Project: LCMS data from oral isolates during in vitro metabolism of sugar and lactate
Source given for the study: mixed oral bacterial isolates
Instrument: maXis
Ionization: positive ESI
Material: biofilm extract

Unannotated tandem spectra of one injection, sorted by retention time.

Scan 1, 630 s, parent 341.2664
146.9059|10
156.8902|12
160.9924|12
207.1038|7
222.9331|14
228.1065|7
247.9344|9
260.9525|8
272.9210|8
295.1994|6
295.8973|10
298.8902|7
299.1689|7
300.1473|8
301.9326|8
308.0812|8
339.1047|5
339.1890|12
341.2660|100

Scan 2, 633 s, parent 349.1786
136.0168|7
149.0411|8
161.0909|9
183.1158|13
184.9490|6
226.8008|8
261.0779|8
263.1981|10
263.9218|7
273.2104|10
285.8674|5
300.9132|11
308.1126|12
310.8926|7
312.1924|8
333.2952|7
338.9984|15
343.9190|5
347.2451|7
347.2784|7
349.1779|100

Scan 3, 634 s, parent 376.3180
128.9165|11
143.9777|13
159.1191|11
161.0076|8
228.9369|12
235.0174|10
271.1451|8
273.1709|12
309.0705|9
313.2024|11
315.8390|7
316.2000|7
335.2893|8
336.8764|9
337.9695|6
339.3759|16
361.0534|10
376.3183|100

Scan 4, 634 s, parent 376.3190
101.9499|7
103.0217|6
157.9413|9
177.1566|5
178.9438|7
184.9408|8
220.9317|6
240.1371|4
240.9736|4
247.9437|8
256.8853|7
261.0006|5
265.9496|6
271.1678|9
297.1413|9
305.2372|6
308.9550|4
309.1964|7
310.9359|8
316.9753|8
317.1914|4
318.2344|3
331.2056|9
332.3039|6
333.9494|6
334.0403|5
334.8775|3
336.2738|3
348.7560|6
356.1840|7
356.2929|4
359.0405|9
374.3010|7
376.3162|100

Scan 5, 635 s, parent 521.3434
101.0656|10
145.8968|9
155.0657|10
166.1620|10
183.9974|11
212.9964|6
223.0578|10
226.9447|10
252.8502|5
252.8945|16
276.8707|9
288.0013|13
290.0958|12
298.8384|7
299.1585|11
325.8883|14
344.9901|12
352.9499|10
381.3354|7
393.9445|8
415.1829|7
420.8633|6
422.2117|10
434.9343|9
436.7916|10
441.2911|11
458.8419|6
458.9058|15
468.8287|9
478.3222|10
483.8311|10
486.2989|10
492.2065|9
508.9260|9
518.3710|11
521.3433|100

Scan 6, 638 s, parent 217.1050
116.0039|6
126.9849|6
128.9572|8
129.0770|4
141.0647|4
146.0964|6
158.9567|8
160.1122|9
175.0700|4
200.0615|7
201.0254|4
203.8202|4
217.1038|100

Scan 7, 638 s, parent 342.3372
106.0843|7
134.9974|8
138.9993|12
209.1336|8
217.8717|9
242.1676|9
275.1975|7
282.2849|8
282.3098|10
283.3190|12
286.9586|9
299.2018|11
301.1825|6
303.2411|13
307.1943|12
312.0621|6
324.1015|5
326.1973|7
340.2306|9
340.3699|16
342.3345|100

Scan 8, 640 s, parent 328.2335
97.9684|14
111.1177|14
112.0764|9
119.0839|10
133.0987|11
158.9233|12
170.0038|9
219.8916|11
261.1742|7
267.2787|8
268.7122|11
269.2214|10
274.1057|11
275.0324|9
275.7392|6
281.2291|11
282.9171|10
283.2854|12
284.2946|12
285.2715|7
285.9244|5
286.3103|37
287.3082|11
299.8644|8
311.9179|10
312.2871|11
313.1670|6
313.2938|9
320.2897|10
322.3374|7
323.1598|5
326.3122|10
326.3698|11
328.2331|100

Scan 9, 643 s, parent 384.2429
107.0851|8
132.0401|9
143.0122|7
160.0771|8
171.1217|7
178.0558|8
243.1226|7
248.1006|8
260.1597|7
287.3095|7
293.1820|10
295.1957|7
295.8529|8
308.1791|8
308.2231|20
309.2235|7
310.1878|7
314.2340|7
321.2061|9
322.2037|14
322.2706|15
323.2701|21
324.2885|7
326.2395|27
327.2449|12
329.2347|7
332.2515|15
338.2404|20
344.2509|17
349.7493|9
356.2461|17
357.2517|8
362.2650|18
368.2630|8
382.2789|10
384.2402|100

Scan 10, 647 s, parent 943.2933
134.9974|3
237.0721|3
282.9406|5
288.9255|4
296.8908|5
314.9976|4
322.2711|100
323.1097|5
323.1920|4
323.2722|38
324.2747|11
325.2180|3
325.3998|3
326.1793|4
326.2260|3
327.2261|4
394.8891|4
427.8575|4
461.9207|4
494.3458|4
567.1497|4
605.8378|4
627.1648|4
641.6163|3
644.0145|13
645.0005|4
685.3592|5
696.8801|4
704.1810|4
744.8635|4
784.0504|4
808.0887|4
827.2271|5
846.1377|4
863.9103|5
923.5424|3

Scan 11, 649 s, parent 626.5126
93.9293|11
174.9516|12
175.1122|12
186.9763|11
231.1706|11
244.0201|11
268.9603|12
272.9143|12
298.2710|11
322.2682|68
323.2744|19
324.2090|11
325.2103|24
327.2287|100
328.2306|30
329.2427|87
329.8812|11
330.2526|10
331.9594|12
337.1692|15
354.9343|13
356.9506|12
376.0991|13
377.3275|12
395.9102|11
414.9761|14
432.9402|10
455.9900|12
458.2921|11
478.0067|11
479.9864|12
552.1545|12
559.0189|11
562.2124|12
609.5223|12
623.0223|33

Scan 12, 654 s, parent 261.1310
136.0376|5
166.9659|4
190.1711|3
201.1101|6
204.9355|3
206.7630|3
228.0103|5
240.0230|4
245.1250|5
258.8892|3
259.2031|5
259.2837|9
261.1290|100

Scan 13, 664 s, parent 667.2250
156.1371|24
172.1150|5
184.0650|4
203.1730|5
244.9818|4
259.9761|4
260.9525|5
261.1422|4
283.8923|4
308.9761|4
326.0214|4
328.2315|5
329.2383|4
337.9732|4
343.9154|5
345.0259|4
345.1051|100
345.1660|5
346.1077|32
347.1014|8
347.3580|4
348.1209|5
349.2693|4
365.1349|5
366.1540|5
444.7808|5
458.2326|6
460.9077|5
491.3285|5
544.8090|4
572.2471|4
585.3712|5
605.0351|5
607.7256|4
622.0421|4
630.8738|4

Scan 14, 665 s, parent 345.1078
124.9991|5
149.1311|3
156.1382|29
157.1396|3
158.1416|4
161.0076|3
162.9555|4
165.9774|4
175.0175|5
193.0805|3
222.9391|3
262.1628|5
262.9173|3
264.9608|2
271.2009|5
272.0209|4
278.8879|4
280.9891|5
286.3134|5
298.1200|4
301.2068|5
302.0122|5
309.9109|4
311.2718|4
313.1743|3
314.0342|4
333.9314|3
343.2182|4
343.3435|3
345.1047|100

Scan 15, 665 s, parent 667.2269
100.0758|2
149.0315|2
156.1359|15
157.1421|3
194.9628|3
299.2034|3
315.2381|2
342.9528|2
343.2145|2
345.1051|100
346.1071|22
347.1023|10
348.1070|3
363.1099|2
365.1531|3
411.8483|3
413.2024|3
481.8546|2
488.3509|2
556.8459|2
590.0899|3
602.8684|3
623.8900|2
636.2039|2
665.4522|2

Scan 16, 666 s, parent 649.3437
156.1359|8
157.1396|9
173.0824|6
218.9690|6
228.0795|6
287.1982|8
303.2621|6
317.2448|7
327.2289|9
328.2388|13
329.2458|14
330.2430|11
342.9159|7
343.2329|6
345.1035|100
346.1067|20
347.1003|26
349.2061|9
349.2619|7
357.8237|6
376.9760|8
422.3346|6
430.9219|7
444.8984|11
481.0206|8
485.2946|7
501.1618|7
514.8203|7
533.9196|6
563.7852|8
591.1201|7
606.1910|7
640.9414|6
646.2529|7
647.4272|9
647.4883|13

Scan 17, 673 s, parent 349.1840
95.0826|8
105.0680|7
109.1045|7
111.0799|9
123.1170|12
126.1364|7
135.1177|8
137.1321|9
141.1188|8
147.1206|9
153.1250|8
161.1282|8
169.1072|8
169.1615|7
177.0533|10
177.1301|7
183.8490|7
191.1412|9
193.1553|8
195.1712|10
215.1862|8
223.1678|12
225.1821|7
254.2128|8
264.2710|7
265.2144|14
267.8940|7
269.2247|9
285.1693|15
304.9937|7
306.9398|8
307.2961|9
309.2180|15
335.2936|100
347.1819|7
349.1811|33

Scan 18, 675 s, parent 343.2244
100.0717|10
127.0164|13
139.1355|8
148.0442|12
162.0396|9
191.0037|8
196.9799|10
210.9104|10
226.9418|8
232.9261|5
254.2828|12
258.1118|11
271.0927|5
276.9635|6
283.7314|6
300.3301|6
300.9030|9
301.2103|5
304.2590|14
326.1364|11
335.1545|9
341.2741|8
343.2230|100

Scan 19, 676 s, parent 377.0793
135.0044|3
156.1375|6
166.0825|4
168.9287|3
172.1149|3
215.1718|4
245.9640|4
247.9250|4
250.2556|3
257.0481|4
288.2412|2
292.9298|3
298.8901|3
306.9539|3
311.1348|5
313.1531|6
314.8494|3
329.8271|2
339.1266|2
339.1890|4
349.2379|5
350.1662|3
359.2519|5
372.2917|3
374.2935|11
374.4106|2
375.3036|19
377.0776|100

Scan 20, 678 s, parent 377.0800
97.9842|2
100.0737|2
156.1342|6
157.0921|2
157.1545|2
158.9635|2
159.1392|2
167.0869|2
231.2130|2
265.1260|1
271.0108|2
278.0144|1
278.2434|1
289.8518|2
307.8681|2
309.9809|1
312.8256|2
318.8810|1
328.2351|2
329.9717|2
333.2516|2
335.1945|2
335.8908|2
339.2109|2
344.0630|2
349.8571|2
353.9340|2
374.3014|11
375.2505|2
375.3052|14
377.0777|100

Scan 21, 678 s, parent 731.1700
111.1177|2
151.0866|2
156.1391|4
157.1402|3
184.0704|2
204.0874|2
206.1111|2
265.2394|2
374.3015|17
375.3025|6
376.3137|2
377.0773|100
378.0786|23
379.0716|24
380.0764|2
429.2667|2
589.5600|4
590.5530|2
622.7768|2

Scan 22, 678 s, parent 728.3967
156.1400|13
157.1445|6
174.9622|7
184.0719|7
207.9151|6
226.9447|5
270.9616|6
340.9175|6
356.8379|5
362.3366|5
372.0229|7
374.3030|97
374.3605|6
374.4308|6
375.2986|13
376.2961|7
377.0773|100
377.2503|5
377.3160|6
378.0824|14
379.0693|6
417.2698|6
454.8137|5
455.3401|7
457.8705|5
462.6954|10
471.1717|7
477.2957|5
497.1111|5
589.5471|7
598.8046|5
613.7949|7
645.0543|5
668.8088|5
710.8302|5
726.5342|6

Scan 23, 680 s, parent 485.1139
165.9774|17
172.0498|12
173.0772|44
175.1150|15
177.0084|14
177.1223|15
179.1197|6
221.1153|11
255.0801|11
256.2734|19
288.9243|19
294.1745|11
372.7951|10
374.2952|16
375.2469|11
383.8895|11
384.9743|14
399.8923|11
412.8668|13
418.8817|13
418.9631|11
439.3412|10
440.1467|12
440.2177|11
441.1828|12
442.0904|10
462.7470|10
465.1862|13
481.5534|11
482.5190|8
483.3194|8
483.3500|23
485.1118|100

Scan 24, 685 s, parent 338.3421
111.1198|3
116.0521|34
117.0530|3
125.1281|3
138.1442|3
172.1147|100
173.1201|12
174.1096|9
174.1811|3
212.1694|3
227.1425|3
229.8561|2
268.2981|2
278.2466|3
280.2021|3
281.1824|3
286.2140|2
297.2167|4
300.3265|3
303.3053|2
312.8889|4
321.3092|2
323.3101|3
336.2830|3
338.3403|3

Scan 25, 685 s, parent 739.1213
68.8810|4
116.0522|29
172.1147|100
173.1180|13
174.1095|5
175.1105|4
184.0677|4
262.9270|3
278.9510|3
284.2646|3
294.9327|4
335.1837|3
369.6507|4
388.3005|3
400.9669|4
401.0212|46
401.6892|3
402.0211|12
402.2951|3
403.0240|34
404.0253|4
404.2341|3
405.0218|5
411.4889|4
419.0369|6
420.0381|5
421.0336|4
448.9417|4
449.7348|3
589.0026|3
672.1689|3
690.6006|3
694.7281|4
714.7783|3
735.5076|3
739.1180|40

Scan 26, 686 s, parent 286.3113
119.0808|2
121.0654|3
133.1014|5
147.1145|4
149.0946|5
149.1311|5
160.0872|3
170.1026|4
175.1096|4
177.1249|5
187.1070|3
196.1233|3
211.1416|3
216.9270|4
223.9535|5
231.1556|3
232.9412|3
243.1660|3
257.2141|5
259.2417|3
264.1418|5
268.3082|4
269.2216|4
270.2283|3
270.2774|4
271.1222|3
284.2848|3
286.3106|100

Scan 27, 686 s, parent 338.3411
107.9642|5
116.0537|29
119.0873|6
142.1210|5
172.1149|100
173.1171|17
174.1103|10
187.9273|7
187.9655|3
189.9901|4
212.9704|3
225.1225|5
238.2227|7
240.2267|6
247.0953|5
273.1841|4
287.9609|6
290.7980|3
293.1274|5
302.9641|7
318.9415|6
321.3125|3
323.3175|5
336.1572|5
336.2849|17
338.3418|13

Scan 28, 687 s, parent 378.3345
116.0532|20
119.0895|14
128.9504|12
136.0818|12
169.1021|14
213.8978|11
217.1145|11
237.8450|13
240.9551|10
242.8619|11
253.0845|10
253.8893|9
264.1870|7
272.9078|11
276.8906|8
313.1918|7
313.2199|12
335.1945|8
340.2417|11
348.0057|14
361.9578|6
369.1609|6
369.8572|5
373.7061|6
378.3328|100

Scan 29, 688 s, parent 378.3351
130.9309|8
146.9058|9
158.9334|8
158.9610|9
173.1163|5
192.9864|10
194.0190|13
205.1264|10
243.9455|6
249.1171|6
249.8244|9
268.8298|10
272.9110|8
278.2068|6
290.9608|10
294.1060|5
294.2119|7
316.9434|7
317.1277|6
318.8596|8
321.2379|6
330.0222|8
333.1425|10
339.9260|4
351.8066|5
351.8776|6
361.2424|6
365.2061|12
366.2604|10
376.2960|4
376.7208|10
378.3325|100

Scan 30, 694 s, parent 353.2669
93.0710|12
95.0902|12
127.0545|12
137.1268|10
141.1310|10
145.0968|11
147.1158|13
152.1502|9
167.9962|14
169.1228|9
170.1622|9
175.1491|12
179.1782|15
181.1550|14
191.9207|10
210.1566|13
217.0735|9
220.8962|9
233.8898|12
238.9451|10
251.2052|15
264.2646|13
289.2930|10
308.2103|9
308.2662|11
310.2262|11
310.3086|9
313.9036|9
314.2211|14
317.2836|11
331.2961|13
334.3169|9
335.2902|47
336.2593|14
351.2467|19
353.2659|100

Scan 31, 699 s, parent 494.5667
133.0690|14
172.1150|11
184.0650|13
184.8895|8
254.9211|13
260.9107|12
270.9748|9
271.3091|8
277.0961|13
277.6960|6
283.0245|7
296.8019|12
314.9025|10
361.0573|10
363.3261|11
367.1906|12
398.1232|12
405.9806|11
407.9439|7
413.1944|13
430.1456|9
440.8442|10
447.1555|15
453.2660|11
455.2596|7
463.7835|8
479.3459|7
491.3065|14
492.1494|7
492.2730|8
492.3525|9
492.4585|7
492.5292|7
494.5640|100

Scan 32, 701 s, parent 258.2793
111.0779|20
120.0841|51
152.9294|38
195.9144|48
204.1472|36
218.1644|41
232.9291|22
236.8670|29
240.2822|40
244.9196|31
256.2598|47
258.2761|100

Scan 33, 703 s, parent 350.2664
105.0701|10
121.1092|11
184.0705|12
196.8962|8
198.9850|10
208.8921|9
210.1625|12
236.8824|11
262.0340|5
264.9253|9
268.2853|8
281.9107|5
282.2797|21
282.8806|6
283.2891|8
293.1718|7
306.0760|10
306.7483|14
306.8041|5
307.1563|11
307.2365|8
307.2924|9
309.2178|100
310.2228|18
311.2262|6
314.7472|12
327.2304|10
328.2317|5
333.2845|12
346.8300|8
350.2641|40

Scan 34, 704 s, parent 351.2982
123.1127|8
220.9259|5
222.1849|7
235.2311|7
266.9601|5
282.2744|5
285.1780|6
288.0690|5
289.0325|5
291.2631|9
292.2728|5
293.1751|5
295.1994|5
304.2647|8
308.1965|4
308.8781|5
309.0496|9
309.2177|100
309.8093|8
310.2201|31
310.9523|6
311.2296|6
313.2764|10
314.2812|7
327.2273|32
328.2198|8
330.0115|10
331.3011|9
337.3166|7
339.7574|7
345.2934|6
349.1817|29
349.2730|6
351.3010|24

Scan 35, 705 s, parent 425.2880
99.0767|12
109.1107|8
123.1192|15
134.9997|5
135.0760|12
147.0023|7
172.1097|11
180.9568|7
210.9825|10
222.0128|6
258.1948|9
264.2614|9
280.1489|9
288.9072|8
295.1958|11
300.8303|7
313.1812|10
317.0284|7
321.2166|11
321.9982|9
331.1657|10
350.2853|6
393.2851|9
402.7946|9
407.2807|6
420.8592|7
422.3783|11
423.3582|6
425.2847|100

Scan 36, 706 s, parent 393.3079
179.1382|5
180.9274|6
184.0737|6
210.8553|9
226.2154|39
227.2177|6
282.2715|10
282.3049|9
296.8531|4
321.1880|8
326.1075|6
340.3591|7
345.1934|4
346.8927|8
347.1856|6
351.8328|8
352.8564|4
353.2939|4
368.8971|6
369.0270|6
369.2297|6
372.2653|9
381.2577|10
391.2931|6
393.3085|100

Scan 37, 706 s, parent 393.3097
155.0880|5
159.0865|7
177.1725|6
179.9783|5
185.1358|5
194.9711|6
199.0158|5
208.8862|5
220.9288|7
225.0299|6
226.2169|24
227.2153|5
246.1544|5
248.9382|4
249.2523|4
264.2744|3
268.1711|4
282.2815|5
282.9005|3
285.1712|5
299.0862|5
306.8492|4
327.2190|3
327.9466|7
332.8774|5
345.7743|5
346.7964|3
349.0014|13
349.2357|4
353.2865|4
386.3342|5
390.2826|5
390.2942|4
391.2001|5
391.3055|10
393.3065|100

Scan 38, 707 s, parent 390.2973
98.9777|56
123.0000|28
149.0217|33
183.1211|36
195.1184|43
226.2129|41
233.0566|24
243.1008|36
255.8975|29
264.2905|36
282.2735|23
282.9138|25
285.1645|43
329.2021|32
329.2346|46
331.1585|29
332.9392|26
335.2929|29
343.1812|90
343.2144|27
344.1995|33
347.3081|22
347.9352|20
348.9996|35
349.0609|17
349.4291|24
362.1396|24
369.0156|54
370.2707|38
371.2594|39
374.3759|30
384.2208|27
388.0691|22
388.2735|29
388.3200|25
390.2952|100

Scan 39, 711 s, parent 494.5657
116.0576|11
121.1026|17
146.1037|6
153.1288|13
182.1583|12
229.0423|8
242.8558|13
256.8886|14
257.0865|7
271.3222|15
281.1759|17
302.2232|8
321.1953|17
323.2280|14
325.2528|15
329.1769|15
334.2515|14
334.7684|14
337.7574|18
338.2623|12
339.2147|9
354.2936|15
357.4097|11
362.2419|8
369.1572|13
383.7802|11
390.2679|10
402.7309|18
436.2637|10
438.2863|14
450.5117|13
458.7227|8
459.3794|9
468.2043|15
492.2906|16
494.5612|100

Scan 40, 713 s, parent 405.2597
135.0021|6
165.0378|6
172.1109|6
173.1191|5
184.0705|6
218.1481|6
237.2255|6
259.9504|5
264.2680|4
265.2560|5
266.2453|3
283.1015|5
316.2601|8
337.2709|100
338.2710|30
339.2066|5
339.2831|6
340.2162|5
370.1139|3
376.3734|7
385.2359|6
387.2385|5
388.2509|10
389.2228|5
390.2325|2
403.1704|5
403.2464|6
405.2654|6
